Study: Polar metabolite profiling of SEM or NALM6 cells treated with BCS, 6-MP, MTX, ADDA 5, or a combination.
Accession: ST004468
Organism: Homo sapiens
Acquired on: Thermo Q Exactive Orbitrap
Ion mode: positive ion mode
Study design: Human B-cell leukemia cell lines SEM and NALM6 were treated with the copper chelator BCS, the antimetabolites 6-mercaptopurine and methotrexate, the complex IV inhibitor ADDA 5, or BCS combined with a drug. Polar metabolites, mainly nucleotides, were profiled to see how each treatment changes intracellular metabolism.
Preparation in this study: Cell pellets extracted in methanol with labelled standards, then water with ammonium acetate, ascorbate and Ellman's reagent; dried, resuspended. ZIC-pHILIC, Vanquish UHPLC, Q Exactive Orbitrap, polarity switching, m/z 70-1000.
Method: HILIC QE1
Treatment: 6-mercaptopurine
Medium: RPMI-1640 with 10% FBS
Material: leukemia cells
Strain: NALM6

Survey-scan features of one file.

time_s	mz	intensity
554	545.047	1.6e5
554	431.092	1.5e5
554	365.069	1.5e5
554	788.613	1.5e5
554	362.157	1.5e5
554	146.980	1.4e5
554	292.102	1.3e5
554	247.087	1.3e5
554	406.097	1.3e5
554	397.165	1.3e5
554	333.092	1.2e5
554	189.050	1.2e5
554	380.118	1.0e5
554	151.050	1.0e5
554	360.092	9.2e4
554	187.079	8.8e4
556	265.102	5.9e5
556	177.087	5.7e5
556	428.083	5.7e5
556	174.039	4.8e5
556	331.076	3.9e5
556	264.071	3.5e5
556	235.092	2.9e5
556	190.070	2.7e5
556	320.061	2.7e5
556	113.023	2.3e5
556	233.026	2.2e5
556	208.045	2.2e5
556	289.102	2.0e5
556	323.108	2.0e5
556	615.153	1.9e5
556	301.066	1.9e5
556	324.058	1.6e5
556	166.050	1.6e5
556	219.056	1.6e5
556	377.082	1.6e5
556	225.039	1.5e5
556	433.108	1.4e5
556	348.070	1.4e5
556	427.087	1.4e5
556	426.123	1.3e5
556	169.977	1.1e5
556	235.056	1.0e5
556	72.081	8.5e4
558	124.049	4.3e5
558	462.054	1.9e5
558	124.102	1.6e5
558	306.081	1.5e5
558	124.099	1.3e5
558	126.087	1.3e5
558	445.977	1.3e5
558	208.081	1.3e5
558	124.070	1.2e5
558	206.044	1.2e5
558	152.070	1.1e5
558	215.055	1.1e5
558	147.028	9.8e4
558	300.082	8.4e4
558	176.102	8.1e4
559	338.119	5.9e5
559	386.119	4.7e5
559	446.093	4.6e5
559	368.082	3.9e5
559	420.098	3.3e5
559	173.055	3.1e5
559	240.050	2.6e5
559	425.053	2.3e5
559	444.043	1.8e5
559	305.050	1.6e5
559	433.039	1.6e5
559	337.031	9.2e4
561	83.060	8.5e5
561	101.071	7.5e5
561	332.061	5.3e5
561	236.076	3.9e5
561	234.060	3.4e5
561	124.095	3.2e5
561	273.071	2.1e5
561	216.050	1.8e5
561	356.129	1.8e5
561	254.087	1.6e5
561	188.055	1.5e5
561	90.091	1.2e5
561	451.050	1.2e5
561	449.091	1.1e5
561	197.103	1.1e5
561	234.108	9.2e4
562	291.082	8.7e5
562	329.061	8.2e5
562	111.066	5.0e5
562	123.079	4.8e5
562	354.102	4.1e5
562	224.055	3.3e5
562	252.071	2.1e5
562	113.042	1.5e5
562	243.049	1.2e5
562	141.018	1.2e5
562	289.055	1.1e5
562	197.044	9.1e4
562	228.232	7.8e4
562	290.050	6.6e4
564	213.048	3.7e5
566	365.082	9.1e5
566	277.102	8.9e5
566	384.077	8.8e5
566	340.087	8.4e5
566	295.113	8.2e5
566	366.066	7.5e5
566	319.076	7.4e5
566	260.076	6.7e5
566	385.061	4.6e5
566	158.044	4.1e5
566	206.066	3.9e5
566	351.043	2.6e5
566	217.081	2.5e5
566	186.039	1.8e5
566	290.086	1.5e5
566	335.108	1.4e5
566	187.071	1.2e5
566	249.071	1.2e5
566	209.076	1.2e5
566	223.092	1.2e5
566	169.060	1.2e5
566	176.055	1.0e5
566	221.055	9.4e4
566	144.029	9.3e4
566	290.240	8.7e4
567	236.124	4.2e5
567	285.071	3.5e5
567	72.068	3.4e5
567	137.045	2.1e5
567	125.093	1.7e5
567	249.119	1.1e5
569	231.011	3.6e5
569	168.029	3.3e5
569	349.053	2.3e5
569	224.076	2.1e5
569	171.040	1.6e5
569	350.119	1.6e5
569	262.103	1.6e5
569	363.054	1.5e5
569	141.040	1.4e5
569	113.034	1.1e5
569	226.055	1.1e5
569	186.062	9.4e4
569	231.061	7.3e4
569	143.081	5.8e4
572	444.078	1.8e5
572	168.069	7.7e4
574	355.097	1.6e5
574	284.097	8.0e4
574	352.320	7.7e4
575	337.087	8.2e5
575	230.065	5.6e5
575	390.063	5.4e5
575	367.098	4.7e5
575	288.071	3.0e5
575	244.045	2.6e5
575	448.119	2.1e5
575	451.119	1.8e5
575	218.077	1.4e5
575	387.064	1.3e5
575	461.206	1.2e5
575	169.097	1.2e5
575	344.058	1.1e5
575	786.599	1.1e5
575	324.058	1.1e5
575	356.167	1.1e5
575	115.123	1.0e5
575	120.102	1.0e5
575	353.107	1.0e5
575	338.156	9.9e4
575	190.034	8.9e4
575	290.268	8.4e4
575	481.129	8.4e4
575	154.990	8.2e4
575	116.107	7.3e4
575	198.148	7.1e4
575	209.055	6.7e4
577	124.123	4.0e5
577	124.094	3.3e5
577	194.117	1.3e5
577	131.085	8.3e4
577	201.050	7.5e4
577	172.141	6.8e4
577	122.071	6.6e4
579	196.119	3.6e5
579	209.003	1.9e5
579	195.135	1.2e5
579	124.103	8.3e4
579	237.163	7.4e4
579	97.039	5.7e4
580	371.129	2.2e5
580	338.071	1.8e5
580	345.056	1.6e5
580	124.076	1.5e5
580	531.156	1.2e5
580	139.074	1.2e5
580	85.076	1.1e5
580	396.113	8.4e4
580	138.091	8.1e4
580	150.127	6.9e4
582	339.103	7.4e5
582	335.073	4.4e5
582	518.256	3.6e5
582	364.098	3.6e5
582	721.505	3.5e5
582	438.220	2.2e5
582	461.358	1.7e5
582	332.108	1.1e5
582	378.169	8.8e4
582	431.092	8.5e4
582	239.148	8.3e4
582	282.132	8.1e4
582	152.047	7.6e4
582	381.170	7.2e4
582	248.087	6.9e4
582	258.071	6.6e4
582	309.227	6.4e4
583	172.024	2.8e5
583	435.219	2.7e5
583	410.373	1.1e5
583	390.102	1.0e5
583	330.336	7.4e4
583	178.159	5.2e4
585	295.077	1.8e5
585	199.144	7.7e4
585	172.133	5.4e4
587	280.066	1.5e5
587	229.199	6.8e4
587	156.138	5.7e4
590	206.113	2.1e5
590	214.118	1.2e5
590	90.091	9.2e4
590	151.050	8.4e4
590	222.097	6.8e4
590	89.071	6.2e4
592	139.086	1.1e5
592	360.054	8.1e4
592	150.997	7.3e4
592	279.082	6.8e4
592	227.066	6.1e4
592	151.096	6.0e4
593	102.127	2.6e5
593	430.108	1.8e5
593	230.027	1.7e5
593	370.167	1.3e5
593	250.055	9.7e4
593	173.201	7.3e4
593	394.097	7.3e4
593	128.070	7.1e4
593	115.086	7.0e4
593	342.043	6.8e4
593	181.990	6.8e4
593	337.135	6.5e4
593	117.066	6.3e4
593	160.108	6.1e4
593	192.076	5.5e4
593	210.039	5.3e4
595	139.123	7.5e5
595	489.084	6.8e5
595	597.999	5.1e5
595	329.061	3.7e5
595	484.129	3.6e5
595	228.050	2.2e5
595	385.027	1.4e5
595	467.101	1.1e5
595	421.108	1.0e5
595	376.134	1.0e5
595	289.066	9.9e4
595	449.090	9.8e4
595	503.229	9.1e4
595	251.185	8.9e4
595	495.108	8.7e4
595	270.148	8.4e4
595	403.098	7.6e4
595	351.044	7.6e4
595	72.081	7.6e4
595	189.196	7.5e4
595	163.071	7.3e4
595	302.098	7.1e4
595	135.055	7.0e4
595	392.129	6.9e4
595	663.451	6.3e4
595	412.098	6.0e4
595	507.259	5.2e4
595	415.097	5.0e4
596	230.113	2.3e5
596	346.087	2.0e5
596	307.077	9.9e4
596	449.103	8.9e4
596	176.139	8.9e4
596	428.384	8.3e4
596	228.232	7.6e4
596	363.103	7.3e4
596	221.055	7.1e4
596	118.065	6.7e4
596	223.071	4.9e4
598	362.069	3.4e5
598	323.080	9.5e4
598	184.082	5.1e4
601	318.092	2.4e5
601	411.124	8.3e4
601	161.055	8.1e4
601	346.124	8.0e4
601	301.066	6.5e4
606	389.080	3.8e5
606	136.112	9.0e4
606	209.055	7.2e4
606	243.061	6.3e4
606	213.159	5.2e4
606	393.102	4.4e4
608	304.066	6.7e5
608	313.066	6.3e5
608	261.071	5.0e5
608	349.087	4.3e5
608	252.992	2.2e5
608	362.157	8.7e4
608	288.082	8.5e4
608	406.097	8.2e4
608	286.055	7.8e4
608	376.098	7.7e4
608	426.068	4.7e4
609	442.062	4.7e5
609	391.097	4.5e5
609	231.011	4.0e5
609	308.097	3.8e5
609	334.076	3.0e5
609	277.066	2.8e5
609	274.055	2.7e5
609	589.044	2.7e5
609	476.033	2.4e5
609	403.118	2.3e5
609	282.081	2.1e5
609	437.091	2.1e5
609	336.103	2.0e5
609	310.076	1.9e5
609	330.045	1.9e5
609	366.103	1.8e5
609	229.045	1.7e5
609	419.113	1.6e5
609	561.921	1.6e5
609	447.018	1.3e5
609	458.022	1.3e5
609	424.108	1.2e5
609	441.066	1.2e5
609	231.061	1.2e5
609	452.103	1.1e5
609	407.129	1.1e5
609	292.066	1.1e5
609	479.114	1.1e5
609	470.113	1.0e5
609	410.121	9.5e4
609	337.031	9.5e4
609	222.060	8.2e4
609	227.066	8.1e4
609	281.098	7.7e4
609	175.071	7.5e4
609	522.251	7.3e4
609	381.171	7.3e4
609	338.090	6.0e4
609	312.126	5.9e4
609	253.118	5.9e4
609	244.045	5.7e4
611	124.090	6.0e5
611	164.128	7.8e4
611	196.006	7.4e4
611	122.071	6.2e4
611	186.039	6.1e4
613	165.051	2.4e5
613	289.055	8.7e4
613	426.991	8.7e4
613	124.101	8.5e4
613	152.016	7.6e4
613	216.050	7.2e4
614	422.035	5.4e5
614	291.129	3.9e5
614	226.055	2.2e5
614	252.071	1.9e5
614	200.040	1.2e5
614	180.050	8.1e4
614	241.066	6.5e4
616	737.993	4.9e5
616	333.092	3.0e5
616	236.124	2.6e5
616	317.061	2.1e5
616	602.948	1.5e5
616	567.061	9.2e4
616	759.975	7.6e4
616	348.092	6.1e4
616	563.922	6.1e4
616	627.947	5.2e4
618	570.998	9.4e5
618	589.009	2.6e5
618	344.108	2.2e5
618	376.086	7.2e4
618	551.953	6.1e4
618	286.139	6.1e4
618	124.073	6.0e4
618	431.093	5.2e4
